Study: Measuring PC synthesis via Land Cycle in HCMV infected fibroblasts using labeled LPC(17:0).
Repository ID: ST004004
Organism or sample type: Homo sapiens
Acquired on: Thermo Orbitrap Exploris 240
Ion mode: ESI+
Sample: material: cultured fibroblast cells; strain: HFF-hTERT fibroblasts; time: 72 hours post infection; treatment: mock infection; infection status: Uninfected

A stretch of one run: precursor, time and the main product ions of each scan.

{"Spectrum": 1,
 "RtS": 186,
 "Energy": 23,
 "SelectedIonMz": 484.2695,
 "mz": [484.275, 97.926, 313.742, 155.911, 57.920, 258.148, 216.851],
 "relInt": [100, 57, 56, 56, 55, 49, 48]}

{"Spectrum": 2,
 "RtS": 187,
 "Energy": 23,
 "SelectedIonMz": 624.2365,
 "mz": [80.948, 369.121, 295.103, 182.076, 104.115, 83.909, 422.661, 617.537, 190.798, 111.883, 111.019, 74.902],
 "relInt": [100, 96, 89, 86, 85, 79, 78, 74, 70, 69, 68, 66]}

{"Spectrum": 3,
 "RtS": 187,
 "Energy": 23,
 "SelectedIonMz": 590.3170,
 "mz": [271.524, 63.372, 71.160, 72.715, 184.326, 70.551, 281.600, 104.887, 564.174, 114.255, 297.326, 89.801, 166.482, 64.741],
 "relInt": [100, 99, 99, 98, 98, 97, 96, 94, 94, 94, 91, 91, 89, 87]}

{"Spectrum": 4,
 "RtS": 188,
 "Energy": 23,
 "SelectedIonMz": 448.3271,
 "mz": [186.824, 98.507, 217.431, 258.780, 369.571, 214.155, 138.499, 145.399, 76.135],
 "relInt": [100, 98, 95, 93, 93, 89, 87, 86, 81]}

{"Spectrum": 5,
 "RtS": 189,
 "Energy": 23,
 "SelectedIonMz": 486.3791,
 "mz": [231.709, 346.086, 86.766, 63.173, 59.027, 113.569, 79.927, 103.350],
 "relInt": [100, 94, 92, 92, 89, 83, 80, 79]}

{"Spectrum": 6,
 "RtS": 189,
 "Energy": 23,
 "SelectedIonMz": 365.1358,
 "mz": [365.133, 348.122, 242.178],
 "relInt": [100, 7, 7]}

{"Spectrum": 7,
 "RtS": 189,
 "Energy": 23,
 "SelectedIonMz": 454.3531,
 "mz": [454.351, 280.263, 245.226, 164.133, 171.143, 206.088, 263.237, 88.046, 79.047, 273.823, 259.259, 312.992],
 "relInt": [100, 69, 50, 47, 44, 43, 40, 40, 40, 38, 37, 36]}

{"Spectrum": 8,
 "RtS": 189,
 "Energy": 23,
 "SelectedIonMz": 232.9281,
 "mz": [233.190, 233.132, 233.054, 233.226, 233.153, 232.928, 233.117, 233.077],
 "relInt": [100, 87, 84, 83, 67, 43, 36, 32]}

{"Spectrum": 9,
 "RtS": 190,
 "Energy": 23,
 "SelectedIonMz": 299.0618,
 "mz": [299.062, 281.051, 225.127, 199.074, 51.955, 216.769, 76.887, 91.035],
 "relInt": [100, 73, 58, 49, 48, 43, 42, 41]}

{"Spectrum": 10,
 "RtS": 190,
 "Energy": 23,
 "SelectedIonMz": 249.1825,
 "mz": [249.183, 170.457, 71.646, 193.281, 139.328, 63.789, 50.813, 55.175, 65.446, 104.282],
 "relInt": [100, 2, 2, 1, 1, 1, 1, 1, 1, 1]}

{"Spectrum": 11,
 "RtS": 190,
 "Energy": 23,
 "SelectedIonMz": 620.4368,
 "mz": [603.411, 184.073, 133.086, 620.435, 89.060, 491.286, 177.112, 277.215, 167.905, 150.106, 243.839, 101.933],
 "relInt": [100, 81, 75, 75, 40, 38, 37, 37, 30, 26, 26, 25]}

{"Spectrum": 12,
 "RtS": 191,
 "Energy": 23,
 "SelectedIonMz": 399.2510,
 "mz": [399.178, 399.250, 399.327],
 "relInt": [100, 22, 6]}

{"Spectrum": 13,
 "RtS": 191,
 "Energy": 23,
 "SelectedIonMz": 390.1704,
 "mz": [268.097, 105.034, 106.991, 211.881, 191.207, 58.952],
 "relInt": [100, 94, 88, 85, 82, 78]}

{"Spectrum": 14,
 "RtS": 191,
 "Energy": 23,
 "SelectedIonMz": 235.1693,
 "mz": [235.169, 217.195],
 "relInt": [100, 2]}

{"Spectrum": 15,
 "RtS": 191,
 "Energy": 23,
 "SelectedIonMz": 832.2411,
 "mz": [355.070, 299.062, 429.089, 239.095, 415.037, 221.085, 281.051, 202.066, 503.103, 817.823, 826.882, 591.167, 269.064, 597.286],
 "relInt": [100, 32, 23, 18, 15, 15, 15, 12, 9, 8, 8, 8, 7, 7]}

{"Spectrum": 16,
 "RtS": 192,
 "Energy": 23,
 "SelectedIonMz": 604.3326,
 "mz": [314.815, 104.401, 262.340, 165.372, 241.088, 257.003, 160.740, 120.257],
 "relInt": [100, 83, 82, 81, 81, 75, 70, 67]}

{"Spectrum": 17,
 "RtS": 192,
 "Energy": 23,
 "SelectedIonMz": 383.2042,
 "mz": [383.204, 327.142],
 "relInt": [100, 1]}

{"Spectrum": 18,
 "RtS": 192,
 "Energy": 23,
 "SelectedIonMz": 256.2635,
 "mz": [256.263, 202.066],
 "relInt": [100, 1]}

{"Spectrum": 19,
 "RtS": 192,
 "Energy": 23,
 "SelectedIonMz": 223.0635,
 "mz": [223.064, 121.911, 178.785, 152.054, 101.947],
 "relInt": [100, 8, 8, 8, 7]}

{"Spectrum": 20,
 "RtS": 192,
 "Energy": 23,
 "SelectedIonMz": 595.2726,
 "mz": [595.272, 521.199, 65.025, 577.259, 227.911, 91.920, 211.788, 251.904],
 "relInt": [100, 10, 8, 7, 7, 6, 6, 6]}

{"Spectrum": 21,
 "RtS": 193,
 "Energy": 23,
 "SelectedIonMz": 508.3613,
 "mz": [508.361, 203.085, 476.210, 450.777, 322.037, 409.986, 467.410],
 "relInt": [100, 26, 6, 6, 5, 4, 4]}

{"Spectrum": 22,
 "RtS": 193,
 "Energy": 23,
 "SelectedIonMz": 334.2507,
 "mz": [204.027, 222.879, 136.110, 250.922, 169.104],
 "relInt": [100, 91, 90, 86, 81]}

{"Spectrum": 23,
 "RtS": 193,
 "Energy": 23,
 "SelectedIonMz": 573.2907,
 "mz": [77.917, 111.946, 247.059, 153.930, 515.409, 197.917, 377.918],
 "relInt": [100, 97, 96, 88, 86, 83, 82]}

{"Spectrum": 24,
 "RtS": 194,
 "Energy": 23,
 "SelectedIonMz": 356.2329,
 "mz": [320.256, 356.233, 286.009, 72.051, 121.851, 95.934, 188.880],
 "relInt": [100, 18, 12, 8, 8, 7, 7]}

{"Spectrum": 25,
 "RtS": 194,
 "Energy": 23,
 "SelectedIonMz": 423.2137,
 "mz": [423.215, 198.990, 343.881, 138.850, 68.040, 123.836],
 "relInt": [100, 8, 7, 7, 7, 7]}

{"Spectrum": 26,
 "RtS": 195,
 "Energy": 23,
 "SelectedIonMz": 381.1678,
 "mz": [381.168, 342.910, 356.765, 187.918, 85.087],
 "relInt": [100, 8, 8, 8, 7]}

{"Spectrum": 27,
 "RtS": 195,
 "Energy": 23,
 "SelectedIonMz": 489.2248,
 "mz": [489.225, 231.968, 327.175, 71.074, 90.115, 216.833],
 "relInt": [100, 9, 9, 9, 8, 8]}

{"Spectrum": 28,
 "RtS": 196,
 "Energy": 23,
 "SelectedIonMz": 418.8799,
 "mz": [350.891, 58.063, 50.919, 223.277],
 "relInt": [100, 66, 64, 62]}

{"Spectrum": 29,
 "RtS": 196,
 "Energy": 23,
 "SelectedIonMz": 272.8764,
 "mz": [73.077, 61.972, 167.846, 50.965, 257.021, 241.024, 68.080],
 "relInt": [100, 99, 91, 88, 82, 81, 78]}

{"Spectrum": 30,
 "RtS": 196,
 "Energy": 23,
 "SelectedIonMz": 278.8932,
 "mz": [80.948, 261.221, 163.953],
 "relInt": [100, 48, 40]}

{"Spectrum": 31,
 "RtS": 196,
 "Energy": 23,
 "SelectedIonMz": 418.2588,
 "mz": [187.283, 153.886, 189.577, 94.266, 100.595, 108.593, 104.353, 51.372, 159.879, 81.150],
 "relInt": [100, 94, 91, 90, 89, 88, 87, 87, 85, 83]}

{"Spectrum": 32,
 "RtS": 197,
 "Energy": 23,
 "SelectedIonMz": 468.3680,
 "mz": [184.073, 280.264, 468.369, 263.237, 104.107, 203.085, 245.227, 298.274, 146.044, 354.179, 189.000, 58.089, 407.203, 151.877],
 "relInt": [100, 52, 45, 38, 28, 25, 23, 15, 7, 6, 6, 6, 5, 5]}

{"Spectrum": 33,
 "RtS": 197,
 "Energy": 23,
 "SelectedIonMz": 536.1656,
 "mz": [299.061, 415.035, 503.107, 281.050, 245.971],
 "relInt": [100, 43, 38, 30, 18]}

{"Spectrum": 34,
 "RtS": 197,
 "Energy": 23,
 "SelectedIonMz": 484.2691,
 "mz": [484.274, 403.925, 86.877, 82.087, 390.894],
 "relInt": [100, 60, 53, 52, 46]}

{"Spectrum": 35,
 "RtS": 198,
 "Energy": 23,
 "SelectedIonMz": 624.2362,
 "mz": [203.085, 369.122, 547.326, 295.104, 276.315, 186.109, 78.105, 320.308, 231.993, 239.095, 570.230, 120.835, 125.932, 82.064],
 "relInt": [100, 43, 26, 25, 21, 21, 19, 19, 19, 19, 19, 19, 18, 16]}

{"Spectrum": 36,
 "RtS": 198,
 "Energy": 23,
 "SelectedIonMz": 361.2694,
 "mz": [120.129, 142.966, 290.176],
 "relInt": [100, 94, 83]}

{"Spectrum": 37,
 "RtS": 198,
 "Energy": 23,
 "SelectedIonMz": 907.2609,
 "mz": [356.071, 107.967, 608.066, 136.820, 119.962],
 "relInt": [100, 77, 77, 76, 65]}

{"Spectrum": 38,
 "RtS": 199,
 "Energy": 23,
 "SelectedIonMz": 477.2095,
 "mz": [477.209, 320.904, 178.004, 213.777, 137.056, 82.944],
 "relInt": [100, 14, 14, 14, 12, 12]}

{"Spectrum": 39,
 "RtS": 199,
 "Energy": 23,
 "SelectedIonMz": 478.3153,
 "mz": [335.986, 135.067, 478.311],
 "relInt": [100, 97, 96]}

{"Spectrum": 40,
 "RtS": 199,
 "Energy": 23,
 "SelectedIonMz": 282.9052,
 "mz": [265.252, 247.243, 123.117, 252.268, 106.009, 132.828, 208.134, 171.036],
 "relInt": [100, 73, 46, 46, 45, 44, 42, 38]}

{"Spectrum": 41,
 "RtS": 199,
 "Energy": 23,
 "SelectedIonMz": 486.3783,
 "mz": [98.564, 162.510, 118.303, 97.899, 55.667, 179.738, 322.255, 83.458, 114.814, 57.962],
 "relInt": [100, 91, 88, 87, 86, 85, 84, 82, 81, 81]}

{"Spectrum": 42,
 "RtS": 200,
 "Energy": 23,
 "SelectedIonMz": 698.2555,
 "mz": [295.103, 369.123, 80.948, 221.085, 239.096, 99.998, 642.333, 77.091],
 "relInt": [100, 87, 65, 56, 51, 34, 32, 28]}

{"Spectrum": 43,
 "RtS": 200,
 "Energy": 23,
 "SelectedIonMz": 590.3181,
 "mz": [168.835, 303.022, 507.354, 81.015, 573.657, 89.046, 245.302, 413.699, 203.048, 388.985, 169.170, 154.907],
 "relInt": [100, 97, 85, 85, 85, 82, 81, 81, 80, 80, 79, 65]}

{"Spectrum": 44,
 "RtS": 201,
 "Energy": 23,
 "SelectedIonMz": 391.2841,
 "mz": [165.003, 182.847, 265.230, 60.066],
 "relInt": [100, 86, 86, 79]}

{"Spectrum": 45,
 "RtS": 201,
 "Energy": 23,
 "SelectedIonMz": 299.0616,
 "mz": [199.073, 299.062, 253.196, 263.236, 72.063, 51.018],
 "relInt": [100, 99, 63, 53, 41, 39]}

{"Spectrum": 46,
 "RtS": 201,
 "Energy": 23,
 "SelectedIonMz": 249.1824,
 "mz": [249.183, 114.068, 79.094, 114.155, 124.899],
 "relInt": [100, 2, 2, 2, 2]}

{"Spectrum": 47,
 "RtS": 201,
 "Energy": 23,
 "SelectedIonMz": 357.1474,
 "mz": [357.147, 321.258, 158.171, 342.059, 143.013, 110.960, 64.925, 128.082, 235.212],
 "relInt": [100, 34, 13, 13, 11, 11, 10, 10, 10]}

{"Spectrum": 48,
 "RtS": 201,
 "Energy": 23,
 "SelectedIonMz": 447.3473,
 "mz": [66.367, 99.764, 86.569, 80.391, 61.107, 222.475, 272.505, 219.369, 120.995, 402.921],
 "relInt": [100, 87, 81, 77, 75, 73, 73, 71, 70, 67]}

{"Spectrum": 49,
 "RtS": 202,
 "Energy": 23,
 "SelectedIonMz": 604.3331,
 "mz": [75.438, 88.501, 98.859, 165.827, 173.535, 65.540, 106.760, 180.301, 175.404, 94.524, 127.033, 84.131],
 "relInt": [100, 98, 95, 95, 92, 92, 90, 90, 88, 81, 78, 77]}

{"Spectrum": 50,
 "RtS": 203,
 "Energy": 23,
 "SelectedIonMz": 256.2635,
 "mz": [256.263, 202.089],
 "relInt": [100, 1]}

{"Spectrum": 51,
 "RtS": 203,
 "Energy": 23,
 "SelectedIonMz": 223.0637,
 "mz": [223.064, 170.084, 168.207, 89.868, 163.073, 51.057, 84.917],
 "relInt": [100, 9, 8, 8, 8, 7, 6]}

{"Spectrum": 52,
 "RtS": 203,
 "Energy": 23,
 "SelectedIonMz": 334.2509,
 "mz": [88.978, 78.031, 86.108, 82.982],
 "relInt": [100, 84, 83, 77]}

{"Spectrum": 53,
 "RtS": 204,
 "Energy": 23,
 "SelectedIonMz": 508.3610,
 "mz": [508.360, 201.828, 160.162, 393.651, 203.953, 109.848, 72.961, 152.107, 60.890],
 "relInt": [100, 6, 5, 5, 5, 4, 4, 4, 4]}

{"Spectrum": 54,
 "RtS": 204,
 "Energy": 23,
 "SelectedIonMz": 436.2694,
 "mz": [57.906, 247.150, 212.028, 182.888, 83.117],
 "relInt": [100, 100, 95, 91, 84]}

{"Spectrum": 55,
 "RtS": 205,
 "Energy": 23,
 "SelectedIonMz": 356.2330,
 "mz": [320.256, 356.233, 286.010, 285.010, 338.714, 147.105, 123.071, 326.042],
 "relInt": [100, 18, 13, 8, 6, 6, 6, 6]}

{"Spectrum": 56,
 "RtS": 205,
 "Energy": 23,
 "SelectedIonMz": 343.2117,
 "mz": [190.888, 330.883, 164.157, 196.137, 84.972, 127.143, 127.050, 166.063, 159.945],
 "relInt": [100, 100, 96, 90, 90, 87, 87, 84, 79]}

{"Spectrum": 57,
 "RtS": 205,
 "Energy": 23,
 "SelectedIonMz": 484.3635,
 "mz": [296.259, 455.283, 343.083, 383.224, 207.802],
 "relInt": [100, 69, 69, 69, 60]}

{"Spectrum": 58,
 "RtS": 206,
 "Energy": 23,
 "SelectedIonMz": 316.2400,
 "mz": [316.239, 263.237, 123.126, 70.048, 77.949],
 "relInt": [100, 66, 48, 47, 46]}

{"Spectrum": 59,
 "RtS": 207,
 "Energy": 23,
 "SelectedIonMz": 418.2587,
 "mz": [350.892, 282.907, 377.196, 246.259, 377.237, 298.909, 212.828, 151.047],
 "relInt": [100, 61, 56, 52, 52, 50, 48, 46]}

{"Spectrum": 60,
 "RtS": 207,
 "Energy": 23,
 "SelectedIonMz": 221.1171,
 "mz": [221.117, 90.977],
 "relInt": [100, 20]}

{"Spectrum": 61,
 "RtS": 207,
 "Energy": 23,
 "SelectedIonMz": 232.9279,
 "mz": [232.929, 88.978, 85.113],
 "relInt": [100, 55, 53]}

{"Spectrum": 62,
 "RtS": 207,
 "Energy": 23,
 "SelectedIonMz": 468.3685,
 "mz": [184.073, 280.263, 468.368, 104.107, 263.237, 298.273, 450.299, 245.227, 256.924, 51.979, 53.991, 149.134, 269.202, 266.281],
 "relInt": [100, 40, 38, 37, 34, 16, 13, 11, 8, 7, 6, 6, 6, 6]}

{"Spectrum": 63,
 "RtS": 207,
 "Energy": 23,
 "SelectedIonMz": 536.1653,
 "mz": [299.061, 415.037, 281.051, 503.106, 167.920, 191.215, 369.113, 136.022],
 "relInt": [100, 54, 51, 37, 19, 18, 17, 17]}

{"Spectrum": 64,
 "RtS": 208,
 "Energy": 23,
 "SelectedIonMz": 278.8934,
 "mz": [80.948, 202.066, 243.118, 126.092, 55.061, 80.010, 50.926],
 "relInt": [100, 75, 58, 57, 56, 50, 48]}

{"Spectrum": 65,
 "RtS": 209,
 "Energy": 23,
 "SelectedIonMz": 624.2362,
 "mz": [295.103, 202.089, 239.095, 369.122, 163.978, 268.248, 184.074, 92.103, 221.084, 296.724, 544.378],
 "relInt": [100, 71, 63, 57, 40, 39, 39, 39, 36, 35, 33]}

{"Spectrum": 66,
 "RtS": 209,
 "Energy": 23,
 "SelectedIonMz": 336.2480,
 "mz": [336.251, 310.939, 217.033, 288.838, 93.857, 130.862, 288.273, 115.065],
 "relInt": [100, 33, 31, 31, 26, 26, 26, 25]}

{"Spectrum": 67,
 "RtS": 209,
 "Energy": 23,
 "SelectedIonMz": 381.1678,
 "mz": [381.167, 149.015, 110.909, 194.850],
 "relInt": [100, 7, 7, 6]}

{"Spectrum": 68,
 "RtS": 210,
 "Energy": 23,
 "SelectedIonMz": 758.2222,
 "mz": [299.062, 429.089, 503.107, 355.070, 415.037, 359.028, 281.051, 239.095, 221.085, 225.043, 80.948, 167.056, 341.019, 295.103],
 "relInt": [100, 60, 54, 45, 39, 33, 30, 20, 13, 10, 9, 9, 8, 8]}

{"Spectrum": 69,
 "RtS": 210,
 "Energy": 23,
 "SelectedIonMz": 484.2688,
 "mz": [484.275, 296.258, 219.129, 130.175, 170.903, 211.236, 113.893],
 "relInt": [100, 77, 65, 63, 59, 58, 56]}

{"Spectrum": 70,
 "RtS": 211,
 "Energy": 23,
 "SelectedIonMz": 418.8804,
 "mz": [122.333, 137.089, 61.251, 89.493, 63.148],
 "relInt": [100, 98, 95, 95, 92]}

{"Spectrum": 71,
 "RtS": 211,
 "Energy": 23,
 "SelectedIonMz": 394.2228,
 "mz": [146.142, 336.261, 111.995, 291.970],
 "relInt": [100, 92, 88, 86]}

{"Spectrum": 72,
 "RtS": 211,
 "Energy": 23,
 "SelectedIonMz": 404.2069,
 "mz": [205.189, 280.740, 268.994, 66.963, 160.860, 87.982, 318.932],
 "relInt": [100, 97, 96, 96, 90, 89, 88]}

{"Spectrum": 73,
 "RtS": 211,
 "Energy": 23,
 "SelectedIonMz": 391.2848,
 "mz": [53.990, 261.829, 217.016, 146.131, 130.936, 97.106, 107.859],
 "relInt": [100, 95, 94, 93, 90, 86, 80]}

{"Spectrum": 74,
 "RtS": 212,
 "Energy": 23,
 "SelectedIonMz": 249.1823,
 "mz": [249.183, 152.972, 94.005, 66.041, 223.878, 64.079],
 "relInt": [100, 4, 4, 4, 3, 3]}

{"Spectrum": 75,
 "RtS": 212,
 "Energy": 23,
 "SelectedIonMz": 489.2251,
 "mz": [489.225, 400.986, 468.857, 410.800, 144.147],
 "relInt": [100, 8, 7, 7, 7]}

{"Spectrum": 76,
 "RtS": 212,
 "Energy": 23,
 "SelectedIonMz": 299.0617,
 "mz": [199.073, 253.194, 170.116, 247.932, 102.917, 137.948, 104.137, 78.961],
 "relInt": [100, 86, 76, 70, 69, 68, 67, 62]}

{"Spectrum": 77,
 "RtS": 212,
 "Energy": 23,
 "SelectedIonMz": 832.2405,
 "mz": [355.070, 299.062, 415.037, 221.085, 281.051, 429.089, 239.095, 107.967, 168.210, 106.031],
 "relInt": [100, 32, 18, 13, 13, 12, 9, 8, 7, 6]}

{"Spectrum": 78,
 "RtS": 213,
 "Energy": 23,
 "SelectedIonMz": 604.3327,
 "mz": [198.037, 579.540, 72.046, 602.292, 85.939, 188.066, 451.401, 199.020, 184.984],
 "relInt": [100, 94, 93, 90, 88, 88, 87, 86, 81]}

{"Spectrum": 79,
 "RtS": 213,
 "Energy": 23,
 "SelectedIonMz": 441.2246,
 "mz": [441.225, 129.828, 108.045, 129.884, 218.832, 160.072, 260.929, 103.074, 160.795, 215.195],
 "relInt": [100, 6, 5, 5, 5, 4, 4, 4, 4, 4]}

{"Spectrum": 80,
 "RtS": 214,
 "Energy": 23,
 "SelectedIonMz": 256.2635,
 "mz": [256.263, 203.085],
 "relInt": [100, 2]}

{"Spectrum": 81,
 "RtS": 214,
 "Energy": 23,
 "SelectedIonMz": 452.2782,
 "mz": [311.258, 202.066, 170.080, 92.066, 343.789, 82.999, 385.839],
 "relInt": [100, 94, 67, 67, 62, 61, 59]}

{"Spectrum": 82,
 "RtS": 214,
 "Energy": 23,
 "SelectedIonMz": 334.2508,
 "mz": [202.089, 204.027, 287.819, 324.011, 140.825, 110.919, 90.977],
 "relInt": [100, 76, 63, 58, 56, 51, 51]}

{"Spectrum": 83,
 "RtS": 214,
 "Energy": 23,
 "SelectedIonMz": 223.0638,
 "mz": [223.064, 147.018, 65.007, 192.108, 143.173],
 "relInt": [100, 8, 7, 7, 7]}

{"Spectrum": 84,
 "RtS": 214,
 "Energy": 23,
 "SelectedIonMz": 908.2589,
 "mz": [429.088, 246.745, 867.565, 631.582, 248.062, 370.877, 98.971],
 "relInt": [100, 80, 79, 71, 69, 69, 64]}

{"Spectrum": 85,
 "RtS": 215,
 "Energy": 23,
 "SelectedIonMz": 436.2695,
 "mz": [91.974, 216.138, 87.943, 191.802, 214.008, 73.023, 62.051, 66.092, 193.081],
 "relInt": [100, 98, 96, 96, 87, 87, 83, 80, 77]}

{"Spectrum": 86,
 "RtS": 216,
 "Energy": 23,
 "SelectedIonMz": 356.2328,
 "mz": [320.256, 356.233, 285.011, 64.941, 296.285, 291.268, 232.831, 76.985],
 "relInt": [100, 20, 7, 5, 5, 5, 5, 5]}

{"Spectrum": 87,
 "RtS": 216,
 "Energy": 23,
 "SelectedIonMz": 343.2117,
 "mz": [147.118, 151.841, 97.973],
 "relInt": [100, 78, 69]}

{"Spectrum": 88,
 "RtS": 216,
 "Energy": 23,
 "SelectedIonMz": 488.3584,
 "mz": [471.333, 359.207, 204.007, 469.491, 177.990, 84.024, 293.322, 450.922, 155.892, 441.719, 439.735],
 "relInt": [100, 80, 58, 54, 50, 50, 48, 46, 45, 45, 44]}

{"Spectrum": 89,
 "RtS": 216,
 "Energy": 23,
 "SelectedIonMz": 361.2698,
 "mz": [329.390, 88.978, 295.836, 262.113, 149.131, 208.960, 156.143],
 "relInt": [100, 97, 96, 94, 93, 92, 91]}

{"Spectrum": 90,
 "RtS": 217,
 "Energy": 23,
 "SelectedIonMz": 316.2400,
 "mz": [316.239, 263.236, 280.263, 303.815, 277.171, 75.937],
 "relInt": [100, 83, 70, 50, 48, 47]}

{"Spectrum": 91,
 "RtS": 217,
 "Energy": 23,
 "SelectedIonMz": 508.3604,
 "mz": [508.361, 461.534, 300.300, 285.897],
 "relInt": [100, 6, 6, 6]}
